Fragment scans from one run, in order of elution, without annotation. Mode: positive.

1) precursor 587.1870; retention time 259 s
182.0288 25, 200.0369 9, 388.0966 7, 485.1124 10,
486.1621 19, 487.1688 7, 499.1307 9, 513.1409 8,
585.1658 14, 587.1831 100

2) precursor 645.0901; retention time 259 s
222.0169 34, 410.0799 66, 411.0830 22, 412.0772 12,
556.1238 12, 603.1720 14, 609.1077 34, 610.1096 18,
611.1079 20, 645.0865 100

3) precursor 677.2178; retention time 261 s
473.1544 6, 517.1409 12, 557.1678 6, 558.2104 6,
590.1638 8, 599.1545 7, 649.1902 8, 659.1976 6,
675.1464 8, 677.2150 100

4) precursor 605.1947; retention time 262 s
222.0187 7, 406.1234 8, 410.0800 21, 473.1546 36,
474.1563 11, 503.1302 6, 544.1668 9, 587.1330 6,
603.1796 35, 605.1927 100

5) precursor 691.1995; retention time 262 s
428.0868 15, 543.1315 16, 556.1625 39, 557.1656 20,
601.1595 22, 617.1607 14, 655.1634 13, 673.1844 22,
689.1843 36, 691.1944 100

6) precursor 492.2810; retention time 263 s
129.1122 7, 140.0534 6, 152.0528 8, 191.0905 6,
275.1603 6, 328.2126 10, 346.2180 33, 347.2213 14,
348.2140 9, 492.2775 100

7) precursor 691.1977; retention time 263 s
544.1298 11, 554.1518 10, 556.1683 29, 557.1602 21,
574.1713 15, 600.1535 10, 601.1639 13, 673.1836 14,
689.1854 11, 691.1954 100

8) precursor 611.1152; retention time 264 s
222.0238 12, 366.0883 10, 367.0955 13, 376.1176 14,
410.0812 44, 411.0833 10, 412.0792 14, 426.2434 10,
609.1082 100, 611.1096 59

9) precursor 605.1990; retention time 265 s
222.0194 3, 410.0765 5, 473.1528 27, 474.1555 13,
475.1657 2, 503.1289 4, 504.1305 2, 517.1422 4,
603.1790 14, 605.1948 100

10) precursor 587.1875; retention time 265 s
182.0261 17, 200.0361 15, 485.1169 12, 486.1625 11,
487.1611 6, 499.1310 18, 500.1316 9, 526.1536 11,
585.1685 70, 587.1830 100

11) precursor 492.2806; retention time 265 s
105.0701 10, 107.0845 10, 140.0527 9, 145.0967 9,
166.0664 12, 266.1777 11, 346.2208 38, 347.2257 18,
348.2266 9, 492.2769 100

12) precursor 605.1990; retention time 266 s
410.0773 7, 473.1522 38, 474.1557 11, 503.1245 3,
517.1426 6, 518.1442 3, 531.1561 3, 587.1778 3,
603.1770 11, 605.1948 100

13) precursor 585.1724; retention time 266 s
182.0267 33, 200.0383 17, 390.1089 6, 483.1333 6,
498.1563 8, 499.1323 9, 526.1582 19, 527.1549 8,
570.1481 6, 585.1680 100

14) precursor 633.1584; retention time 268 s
193.0834 6, 264.0294 31, 265.0321 6, 322.0673 7,
348.1252 19, 390.1358 7, 392.1139 43, 393.1160 12,
394.1104 9, 633.1559 100

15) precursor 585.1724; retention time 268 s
182.0264 30, 200.0360 28, 201.0383 6, 388.0941 4,
433.2231 4, 498.1605 7, 526.1556 16, 569.1188 6,
583.3494 7, 585.1658 100

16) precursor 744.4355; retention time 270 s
330.1276 7, 397.1373 7, 401.6684 7, 423.2581 7,
469.2592 8, 623.6747 7, 656.5290 7, 702.0487 7,
704.1986 8, 744.4305 100

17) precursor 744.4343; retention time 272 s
203.9560 7, 397.1731 4, 423.2504 7, 469.2539 7,
619.2421 6, 703.1998 5, 741.3442 5, 744.4288 100

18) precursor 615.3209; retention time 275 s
376.1197 8, 377.1273 11, 455.2567 10, 473.1525 16,
528.2678 10, 587.2888 11, 611.1437 12, 612.1194 22,
613.1124 14, 615.3179 100

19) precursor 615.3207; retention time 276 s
412.0702 12, 436.6699 9, 473.1523 33, 473.2267 9,
474.1659 9, 474.6877 9, 497.2618 10, 612.1172 11,
613.1192 22, 615.3160 100

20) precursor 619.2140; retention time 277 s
164.0193 8, 182.0272 33, 200.0381 39, 201.0414 8,
368.1900 7, 473.1527 41, 474.1584 17, 616.3177 13,
617.1949 9, 619.2095 100

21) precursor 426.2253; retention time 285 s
107.0876 10, 141.0715 10, 143.0865 10, 185.0453 10,
372.2340 94, 373.2388 17, 390.2450 100, 391.2456 44,
408.2097 17, 409.2173 12

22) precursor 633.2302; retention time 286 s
182.0295 8, 200.0373 9, 201.0358 4, 210.0553 5,
473.1520 33, 474.1570 12, 605.1958 10, 606.1945 5,
631.2054 14, 633.2242 100

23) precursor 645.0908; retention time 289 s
222.0193 27, 366.0904 13, 367.0851 8, 410.0802 100,
411.0825 20, 412.0763 37, 609.1088 56, 610.1148 23,
611.1047 26, 645.0869 60

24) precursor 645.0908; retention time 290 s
222.0179 38, 410.0791 97, 411.0816 42, 412.0774 54,
413.0780 17, 609.1092 48, 610.1094 29, 611.1052 23,
643.2887 15, 645.0867 100

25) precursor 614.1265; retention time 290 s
222.0197 19, 376.1183 46, 377.1194 16, 378.1213 9,
412.0800 27, 413.0817 9, 414.0917 8, 611.1160 100,
612.1174 45, 614.1227 17

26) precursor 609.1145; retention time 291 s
222.0200 40, 223.0221 6, 332.1281 5, 366.0896 9,
376.1189 33, 377.1222 5, 410.0810 83, 411.0843 13,
412.0783 27, 609.1101 100

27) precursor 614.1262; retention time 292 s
222.0175 18, 224.0164 6, 376.1181 50, 377.1208 15,
412.0783 33, 413.0804 17, 575.1480 6, 611.1119 100,
612.1143 58, 614.1199 16

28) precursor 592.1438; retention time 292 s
164.0164 12, 182.0266 100, 183.0304 13, 184.0210 19,
200.0370 91, 201.0395 14, 202.0316 14, 589.1310 69,
590.1332 39, 592.1402 14

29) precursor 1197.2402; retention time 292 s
410.0809 3, 499.5874 3, 589.1207 4, 609.1080 100,
609.1857 6, 610.1103 34, 611.1113 52, 612.1097 17,
613.1155 17, 613.2012 3

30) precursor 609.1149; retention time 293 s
222.0201 22, 223.0251 5, 340.0356 4, 366.0890 9,
376.1165 11, 410.0787 59, 411.0819 13, 412.0781 27,
413.0766 4, 609.1106 100

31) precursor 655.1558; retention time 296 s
234.0541 8, 250.0497 19, 250.1793 13, 363.2629 8,
428.0905 34, 429.0927 8, 430.0850 20, 465.0771 19,
597.1036 8, 655.1512 100

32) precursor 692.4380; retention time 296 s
134.0971 5, 250.0555 5, 267.1262 4, 428.0886 5,
438.1115 7, 440.1097 5, 454.1082 4, 689.0913 7,
689.4146 5, 692.4362 100

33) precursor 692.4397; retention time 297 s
354.7031 3, 355.2034 3, 428.2656 3, 432.2829 2,
438.1083 2, 439.1191 2, 655.1472 2, 689.0939 2,
689.4082 4, 692.4351 100

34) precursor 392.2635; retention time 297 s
119.0838 7, 140.0505 5, 152.0535 5, 164.0530 5,
166.0684 9, 358.2125 5, 360.2419 12, 372.2378 8,
390.2454 37, 392.2621 100

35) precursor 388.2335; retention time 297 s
105.0684 17, 137.0426 18, 140.0533 18, 152.0493 13,
178.0729 16, 223.0910 11, 356.2098 18, 358.2187 14,
372.2363 41, 388.2326 100

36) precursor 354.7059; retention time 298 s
134.0972 11, 151.1477 12, 152.0561 8, 164.0632 10,
164.1098 10, 211.1111 9, 235.1161 9, 253.1549 9,
269.1345 12, 354.7038 100

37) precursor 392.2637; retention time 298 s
105.0688 9, 133.1012 6, 139.0450 6, 140.0561 10,
166.0667 7, 180.0823 8, 185.1320 9, 360.2323 8,
390.2450 46, 392.2616 100

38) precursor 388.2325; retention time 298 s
105.0705 78, 109.1026 28, 134.0953 35, 140.0524 31,
166.0695 32, 354.6998 33, 356.2011 31, 358.2180 44,
372.2363 50, 388.2317 100

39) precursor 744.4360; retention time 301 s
316.1593 3, 380.2149 3, 380.6949 4, 381.2067 3,
381.7035 2, 397.1892 2, 423.2634 4, 469.2816 1,
741.9349 2, 744.4306 100

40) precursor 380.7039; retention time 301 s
121.0637 8, 134.0992 4, 140.0671 5, 160.0755 5,
164.1032 4, 170.0626 4, 220.1201 4, 299.1991 4,
316.1923 5, 380.7018 100

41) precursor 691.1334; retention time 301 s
240.0305 15, 341.2283 11, 381.2041 12, 428.0925 10,
438.1097 100, 440.1070 27, 655.1508 30, 687.4087 11,
689.0918 10, 691.1298 73

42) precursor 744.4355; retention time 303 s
316.1638 2, 380.2181 3, 380.7025 6, 381.2005 4,
381.7019 2, 387.2021 1, 397.1809 2, 423.2610 2,
741.4178 1, 744.4306 100

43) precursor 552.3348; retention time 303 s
147.1144 22, 159.1145 34, 225.1635 26, 283.2059 47,
293.1913 19, 311.2003 83, 312.2014 28, 380.7021 21,
492.3130 46, 552.3323 100

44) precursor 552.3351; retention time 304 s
147.1185 16, 160.1181 18, 227.1413 18, 283.2039 48,
311.1996 68, 312.2031 36, 371.2162 28, 492.3084 38,
493.3159 18, 552.3325 100

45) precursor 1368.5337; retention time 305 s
609.1144 5, 645.0834 10, 646.0825 4, 647.0828 11,
648.0929 3, 649.0740 3, 744.4279 100, 745.4318 53,
746.4348 16, 747.4357 6

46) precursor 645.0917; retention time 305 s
222.0195 21, 366.0905 13, 410.0812 100, 411.0825 17,
412.0762 33, 565.1185 8, 609.1101 46, 610.1116 13,
611.1071 18, 645.0861 92

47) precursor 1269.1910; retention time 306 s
609.1060 17, 611.1065 7, 625.0986 4, 627.1038 4,
645.0855 100, 646.0887 38, 647.0827 86, 648.0871 20,
649.0797 16, 650.0792 6

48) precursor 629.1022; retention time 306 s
182.0270 100, 183.0292 28, 184.0227 15, 200.0380 77,
201.0402 21, 202.0343 19, 625.1046 13, 626.1066 50,
627.0988 70, 629.0995 8

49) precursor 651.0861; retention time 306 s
222.0195 21, 250.1788 19, 411.0808 21, 412.0757 43,
413.0777 29, 611.1071 25, 612.1097 19, 647.0862 26,
648.0853 100, 649.0812 96

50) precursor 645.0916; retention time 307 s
222.0182 26, 366.0891 14, 410.0801 96, 411.0829 20,
412.0776 44, 565.1180 8, 609.1089 55, 610.1100 12,
611.1075 20, 645.0856 100

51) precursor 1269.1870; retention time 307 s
609.1061 10, 611.1079 9, 612.4361 7, 613.0958 8,
645.0869 100, 646.0892 43, 647.0815 60, 648.0878 18,
649.0811 27, 650.0853 26

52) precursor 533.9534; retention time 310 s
112.0217 31, 129.0480 16, 172.9695 11, 189.9789 16,
191.9700 10, 380.6931 12, 531.2303 10, 531.9536 18,
532.2776 100, 533.9512 31

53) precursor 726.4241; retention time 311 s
134.0979 7, 151.1489 5, 316.1601 5, 358.2336 5,
359.2403 8, 445.3042 5, 464.2812 8, 683.7578 6,
724.3972 7, 726.4192 100

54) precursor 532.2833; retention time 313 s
112.0212 16, 129.0484 14, 172.9485 6, 187.9773 17,
189.9756 16, 390.2438 5, 529.8376 5, 529.9551 8,
530.2715 7, 532.2791 100

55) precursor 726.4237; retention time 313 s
134.0983 14, 151.1502 7, 291.1580 7, 316.1647 13,
358.2386 6, 387.2011 10, 451.2567 6, 644.2200 6,
693.0723 6, 726.4186 100

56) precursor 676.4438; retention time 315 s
171.0861 7, 203.1544 7, 268.1899 15, 282.1676 7,
371.6746 7, 440.1236 7, 516.2832 7, 674.2946 8,
674.4241 11, 676.4395 100

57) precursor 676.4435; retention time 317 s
127.1133 6, 246.0541 6, 317.9207 6, 436.7076 6,
438.1130 9, 439.1131 7, 483.1882 6, 673.4071 11,
674.4251 11, 676.4380 100

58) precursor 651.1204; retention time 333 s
222.1830 23, 248.1637 18, 250.1806 100, 251.1805 18,
264.0305 23, 363.2642 48, 474.3252 15, 476.3491 54,
477.3532 14, 651.1201 18

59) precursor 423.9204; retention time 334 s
122.9764 14, 166.0653 15, 187.9778 17, 189.9784 29,
224.1104 100, 233.9850 21, 235.9843 32, 237.9786 17,
240.1044 72, 250.1229 17

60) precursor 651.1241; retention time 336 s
222.1856 21, 250.1787 89, 264.0302 70, 265.0316 19,
363.2659 36, 376.1204 21, 410.0789 35, 452.0860 24,
476.3472 34, 651.1180 100

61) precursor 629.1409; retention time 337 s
136.0194 11, 164.0172 21, 182.0259 100, 183.0240 20,
200.0350 42, 370.0883 9, 430.0913 13, 569.1187 17,
570.1298 11, 629.1391 43

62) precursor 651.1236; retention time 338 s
222.1862 31, 248.1630 24, 250.1804 100, 264.0298 72,
363.2631 32, 410.0795 52, 411.0794 24, 412.0789 21,
476.3477 40, 651.1199 76

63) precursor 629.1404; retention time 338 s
164.0162 11, 182.0257 100, 183.0290 16, 200.0379 32,
242.0453 9, 366.0942 9, 397.2327 8, 569.1125 24,
570.1058 13, 629.1385 28

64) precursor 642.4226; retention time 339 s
250.1795 13, 256.1288 6, 358.2146 9, 365.2685 6,
379.2766 10, 462.3319 17, 463.3316 8, 520.4902 8,
623.4106 21, 642.4169 100

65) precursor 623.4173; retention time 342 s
121.1029 9, 151.0744 34, 200.0359 14, 237.1639 9,
264.1597 100, 265.1609 20, 377.2408 14, 378.2449 9,
428.7357 7, 490.3333 11

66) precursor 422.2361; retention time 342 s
114.0340 9, 140.0561 7, 166.0675 11, 194.0992 8,
224.1098 100, 240.1050 36, 241.1063 8, 241.1499 7,
242.1097 7, 420.2220 12

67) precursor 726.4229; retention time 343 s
203.1563 5, 327.1646 5, 387.2053 8, 388.1989 5,
397.1758 6, 405.2521 6, 425.0952 4, 469.7229 5,
724.4009 8, 726.4214 100

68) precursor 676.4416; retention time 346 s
105.0731 5, 134.0963 9, 314.1848 8, 326.2127 14,
359.2367 6, 386.2421 6, 427.2705 10, 438.1087 8,
674.4225 17, 676.4396 100

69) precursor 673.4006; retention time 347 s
134.0945 72, 268.1943 49, 326.2140 98, 326.9771 64,
327.2094 54, 381.2773 76, 385.2513 48, 482.3006 100,
537.0767 71, 645.9018 59

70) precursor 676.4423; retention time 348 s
134.0987 5, 289.1593 5, 427.2643 9, 428.2360 5,
438.1165 6, 639.1688 5, 674.1143 5, 674.4178 6,
674.4583 9, 676.4370 100

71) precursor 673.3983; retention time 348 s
135.1055 100, 297.1339 92, 326.2035 73, 327.9993 68,
346.7128 57, 381.2575 55, 422.1218 76, 460.6802 68,
462.8512 61, 673.3962 62

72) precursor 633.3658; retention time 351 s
141.0220 7, 166.0715 7, 169.0320 9, 222.0184 6,
394.0825 9, 466.2715 7, 557.6510 7, 594.1199 5,
631.0901 5, 633.3592 100

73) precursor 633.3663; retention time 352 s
66.0765 6, 123.0078 7, 203.1530 9, 226.1044 9,
529.1790 6, 585.6662 6, 613.2689 6, 617.0176 6,
631.0912 12, 633.3627 100

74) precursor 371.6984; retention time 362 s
105.0680 36, 121.0651 29, 145.1032 19, 152.0522 28,
166.0677 22, 181.0907 19, 255.9901 22, 335.0410 25,
342.2265 39, 371.6964 100

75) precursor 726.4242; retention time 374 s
316.1625 4, 317.1632 3, 362.2137 3, 371.6978 4,
372.2009 6, 387.1998 6, 388.2054 2, 397.1826 4,
723.4175 2, 726.4196 100

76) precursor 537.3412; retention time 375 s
112.0207 62, 113.0244 23, 129.0478 96, 153.9988 64,
187.9790 41, 189.9762 96, 191.9737 41, 533.9481 100,
534.9490 38, 537.3397 67

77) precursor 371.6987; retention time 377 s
117.0704 3, 121.0644 19, 122.0633 3, 134.0956 4,
164.1073 4, 266.1404 4, 284.1533 4, 288.1622 3,
352.1925 3, 371.6967 100

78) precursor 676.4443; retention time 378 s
231.0867 5, 286.1031 5, 346.7442 5, 361.2295 4,
371.6975 6, 427.2652 15, 527.8112 5, 617.9116 5,
658.4393 5, 676.4380 100

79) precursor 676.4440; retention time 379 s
186.9929 7, 371.6946 6, 412.1187 6, 427.2598 7,
438.1101 8, 676.4376 100

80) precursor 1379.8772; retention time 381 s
676.4553 3, 726.4167 100, 726.5510 3, 727.4260 48,
728.4227 17, 732.3871 3, 903.4390 5

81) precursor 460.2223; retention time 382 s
134.0965 18, 341.6656 8, 372.1965 11, 399.2132 13,
428.2180 19, 428.7198 11, 429.2270 8, 457.3978 10,
458.3877 8, 460.2183 100

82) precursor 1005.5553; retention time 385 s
459.2330 2, 513.8655 2, 514.0760 2, 514.2680 100,
515.2707 33, 516.2667 29, 517.2693 7, 518.2684 2,
518.3149 1, 1005.5580 2

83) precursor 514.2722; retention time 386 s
112.0204 6, 143.0634 13, 145.0584 2, 153.9972 3,
187.9784 4, 189.9752 14, 191.9729 7, 512.0081 10,
512.2618 2, 514.2686 100

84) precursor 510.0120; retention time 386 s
112.0216 50, 143.0636 100, 151.9998 12, 153.9981 12,
187.9795 72, 189.9763 33, 341.9622 14, 367.9529 13,
508.2952 12, 510.0085 44

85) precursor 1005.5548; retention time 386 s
459.2339 1, 514.2688 100, 515.2718 30, 516.2673 28,
517.2692 11, 518.2708 1, 1005.5519 1

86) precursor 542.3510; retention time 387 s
112.0208 33, 143.0638 100, 152.0022 19, 170.9510 12,
187.9790 82, 189.9755 29, 375.9149 11, 401.9170 10,
403.9118 15, 542.3452 10

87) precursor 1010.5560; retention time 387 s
332.7746 1, 514.2678 100, 515.2719 52, 516.2676 84,
517.2692 32, 518.2722 8, 519.2779 1, 1006.5673 2,
1007.5489 3, 1008.5345 2

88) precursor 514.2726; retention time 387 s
112.0208 3, 118.0214 1, 143.0643 4, 151.9985 2,
187.9815 2, 189.9745 5, 511.2555 1, 511.7601 2,
512.0019 2, 514.2686 100

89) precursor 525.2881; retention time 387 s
435.2517 18, 437.2349 15, 438.2327 10, 451.2415 6,
463.2892 6, 495.2688 13, 496.2577 8, 507.2720 12,
508.2748 11, 525.2844 100

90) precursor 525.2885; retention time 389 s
423.2159 6, 434.2438 6, 435.2511 12, 436.2537 6,
437.2352 17, 438.2404 8, 495.2742 8, 507.2751 11,
508.2794 17, 525.2841 100

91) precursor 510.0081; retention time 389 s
112.0220 44, 139.1202 68, 143.0624 100, 153.9972 42,
189.9753 40, 346.7090 30, 372.2316 31, 404.3874 46,
492.2976 35, 508.3413 32

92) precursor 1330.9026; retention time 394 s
250.1766 4, 363.2624 2, 582.7118 2, 676.4408 100,
677.3414 2, 677.4413 45, 678.4456 17

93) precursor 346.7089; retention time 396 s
157.1401 2, 186.0831 2, 196.1351 3, 204.0882 2,
242.1147 4, 245.1115 2, 260.1354 3, 274.1573 3,
337.1798 2, 346.7058 100

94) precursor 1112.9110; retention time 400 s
494.0001 25, 495.9967 18, 531.9719 22, 565.9498 40,
567.9482 100, 568.9591 18, 569.9468 73, 570.9434 24,
571.9469 20, 573.9311 16

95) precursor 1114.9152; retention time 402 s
495.9915 30, 531.9747 23, 533.9670 20, 565.9500 44,
567.9499 92, 568.9446 29, 569.9457 100, 570.9463 16,
571.9421 42, 572.9506 19

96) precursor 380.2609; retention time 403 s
142.0561 9, 144.0566 8, 168.0639 7, 261.9511 8,
318.2790 10, 345.2206 14, 376.2462 11, 377.2539 52,
378.2537 100, 380.2569 9

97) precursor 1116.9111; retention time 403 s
531.9753 29, 533.9717 33, 534.9767 21, 565.9483 21,
567.9483 86, 568.9512 22, 569.9483 100, 570.9512 25,
571.9412 45, 573.9409 28

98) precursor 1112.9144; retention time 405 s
493.9991 20, 529.9763 34, 531.9753 35, 533.9756 26,
565.9552 61, 567.9517 100, 568.9507 25, 569.9448 91,
570.9510 30, 571.9457 39

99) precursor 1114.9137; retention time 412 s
497.9912 17, 531.9758 42, 533.9694 20, 535.9647 15,
565.9531 46, 567.9483 100, 568.9540 21, 569.9459 70,
570.9441 14, 571.9444 25

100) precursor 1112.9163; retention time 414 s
493.9996 17, 529.9780 21, 531.9731 29, 533.9676 22,
565.9523 56, 567.9503 100, 568.9557 21, 569.9467 65,
570.9499 20, 571.9434 24

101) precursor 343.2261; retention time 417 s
220.0244 5, 240.2288 3, 249.1495 3, 306.0864 4,
325.2109 12, 326.2166 5, 343.2251 100

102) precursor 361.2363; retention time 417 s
135.1172 6, 161.1276 6, 201.0386 7, 205.0371 7,
215.1401 11, 285.2215 6, 299.2028 7, 322.2333 7,
359.2147 9, 361.2347 100

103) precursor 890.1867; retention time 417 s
343.2224 64, 495.9971 40, 498.0023 28, 531.9763 30,
533.9690 31, 565.9529 24, 567.9485 89, 568.9523 27,
569.9464 100, 571.9426 37

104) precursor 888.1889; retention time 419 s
343.2244 44, 495.9987 30, 529.9764 24, 531.9719 24,
533.9695 23, 565.9520 43, 567.9492 100, 569.9455 88,
570.9506 26, 571.9460 35

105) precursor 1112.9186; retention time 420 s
494.0044 16, 495.9944 17, 529.9751 15, 531.9754 24,
533.9692 14, 565.9528 35, 567.9503 83, 568.9517 22,
569.9452 100, 571.9448 26

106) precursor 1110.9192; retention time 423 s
494.0022 21, 495.9920 21, 529.9734 16, 531.9767 32,
565.9510 58, 566.9550 14, 567.9495 100, 568.9503 19,
569.9464 64, 571.9481 20

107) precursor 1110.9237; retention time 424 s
493.9976 15, 529.9760 17, 531.9749 33, 533.9732 15,
565.9513 56, 566.9567 13, 567.9510 100, 568.9529 20,
569.9463 54, 571.9465 22

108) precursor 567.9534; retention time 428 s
112.0208 29, 210.1492 26, 493.9972 31, 495.9917 31,
531.9746 22, 533.9678 18, 552.1878 22, 554.1838 15,
565.9552 72, 567.9493 100

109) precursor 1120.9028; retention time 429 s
496.9993 22, 497.9923 28, 533.9698 24, 535.9659 27,
567.9498 48, 569.9477 100, 570.9483 44, 571.9451 92,
572.9500 22, 573.9375 35

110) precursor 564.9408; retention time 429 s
112.0211 41, 187.9801 22, 248.0223 22, 289.0494 16,
494.0001 100, 495.9948 75, 497.0033 18, 529.9758 23,
531.9769 57, 561.9664 17

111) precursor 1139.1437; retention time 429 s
565.9507 3, 567.9400 3, 571.0030 4, 592.1797 42,
593.1870 19, 594.1756 100, 594.2913 3, 595.1813 23,
596.1782 21, 597.1708 8

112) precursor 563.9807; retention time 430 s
112.0221 47, 153.9988 24, 187.9780 52, 189.9787 27,
493.9973 100, 495.0071 39, 495.9955 49, 531.9742 33,
561.9810 47, 563.9791 70

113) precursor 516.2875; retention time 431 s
105.0693 3, 227.0984 3, 245.1129 7, 256.1732 4,
290.0798 3, 345.1797 3, 380.2587 3, 468.6885 3,
511.3021 3, 516.2846 100

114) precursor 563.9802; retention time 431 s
104.0149 34, 112.0190 51, 189.9755 28, 191.9727 58,
379.9136 28, 493.9931 100, 495.9926 30, 529.9724 95,
531.9722 31, 561.9776 53

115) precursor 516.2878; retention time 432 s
105.0661 5, 112.0170 5, 133.0858 4, 199.0947 4,
203.1517 6, 270.1973 5, 406.2254 4, 457.2196 5,
514.4353 5, 516.2844 100

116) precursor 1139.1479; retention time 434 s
592.1784 87, 593.1826 41, 593.9132 5, 594.1750 100,
595.0941 4, 595.1802 44, 596.1782 30, 597.1814 16,
599.3357 4, 690.1704 6

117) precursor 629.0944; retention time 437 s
222.0217 46, 394.0841 83, 396.0832 38, 410.0792 18,
523.0741 12, 593.1165 50, 594.1210 17, 626.3044 31,
627.3068 13, 629.0927 100

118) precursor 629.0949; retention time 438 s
222.0196 40, 394.0854 92, 395.0894 20, 396.0816 33,
410.0799 23, 549.1264 18, 593.1130 43, 595.1126 20,
626.3081 15, 629.0909 100

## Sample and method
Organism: Cyanobacteria
Instrument: maXis
Preparation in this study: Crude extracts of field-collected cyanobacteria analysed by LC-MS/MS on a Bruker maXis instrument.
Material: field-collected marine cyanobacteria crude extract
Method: maXis LC-MS/MS
Project: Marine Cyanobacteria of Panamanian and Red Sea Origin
